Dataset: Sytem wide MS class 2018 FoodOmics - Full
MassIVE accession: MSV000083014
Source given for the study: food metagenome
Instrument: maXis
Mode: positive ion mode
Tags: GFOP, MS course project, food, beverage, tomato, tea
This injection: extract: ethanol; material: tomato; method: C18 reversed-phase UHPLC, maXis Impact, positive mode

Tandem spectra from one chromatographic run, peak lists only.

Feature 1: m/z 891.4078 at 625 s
148.9977[34] 443.2541[5] 575.5004[12] 597.4827[30] 598.4863[14] 723.4952[100] 724.4992[47] 725.4933[7] 745.4707[12] 746.4807[8] 748.4918[5] 767.4620[5] 771.4938[11] 772.5022[6] 773.5036[5]

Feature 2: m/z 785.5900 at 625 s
124.9991[3] 184.0734[100] 185.0785[3] 187.0365[2] 333.2795[2] 599.4931[3] 601.5172[3] 645.5388[7] 646.5512[5] 739.4276[2] 782.1879[16] 782.5604[4] 783.1890[22] 783.5629[2] 785.5938[4]

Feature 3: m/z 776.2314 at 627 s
223.0636[31] 225.0453[21] 281.0512[11] 285.0092[37] 297.0852[12] 299.0612[57] 300.0626[14] 301.0580[10] 355.0705[100] 356.0713[42] 357.0692[24] 359.0282[48] 360.0310[17] 361.0282[11] 371.1000[39] 372.1022[12] 373.0909[10] 429.0899[22] 430.0911[12] 597.4907[13] 721.4790[10] 772.4932[15]

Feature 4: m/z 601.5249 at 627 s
256.8168[4] 599.5110[4] 601.5275[100]

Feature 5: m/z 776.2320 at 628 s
146.9812[12] 223.0633[38] 225.0440[20] 281.0499[11] 285.0093[35] 297.0826[11] 299.0616[48] 300.0628[12] 301.0643[11] 341.0146[8] 355.0701[100] 356.0700[36] 357.0656[21] 359.0288[48] 360.0296[12] 371.1001[27] 372.1070[8] 429.0881[21] 430.0885[10] 597.4827[10] 721.4788[13] 772.4903[8]

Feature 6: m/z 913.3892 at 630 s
170.9802[4] 489.2393[3] 623.5124[4] 743.4703[3] 745.4747[100] 746.4783[44] 747.4874[16] 749.5055[7] 771.4938[4]

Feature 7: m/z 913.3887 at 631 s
148.9947[3] 301.2119[4] 489.2357[4] 743.4616[5] 745.4788[100] 746.4810[47] 747.4821[13] 748.4847[4] 749.5128[7] 771.4871[6] 780.5569[4]

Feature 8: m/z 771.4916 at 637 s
170.9783[8] 195.0019[12] 299.0666[5] 325.2107[13] 326.2263[5] 327.2254[5] 355.0768[5] 467.2529[9] 469.2625[4] 487.2190[4] 489.2340[14] 490.2382[8] 491.2553[7] 768.4661[14] 769.4732[31] 771.4918[100]

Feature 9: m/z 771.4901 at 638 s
170.9793[12] 195.0029[11] 299.0659[3] 325.2121[6] 327.2274[11] 355.0716[9] 467.2531[10] 468.2555[4] 469.2702[4] 489.2345[10] 490.2396[5] 491.2451[6] 768.4612[16] 769.4715[35] 771.4872[100]

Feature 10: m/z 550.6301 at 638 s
550.6277[100]

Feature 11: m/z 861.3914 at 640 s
301.2104[3] 467.2512[3] 489.2323[5] 745.4739[100] 746.4824[41] 747.4792[8] 857.5703[18] 858.0689[20] 858.5768[43] 859.0780[24] 859.5789[20] 861.3967[3]

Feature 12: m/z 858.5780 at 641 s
489.2332[6] 745.4758[100] 746.4756[24] 855.2032[4] 858.5792[37]
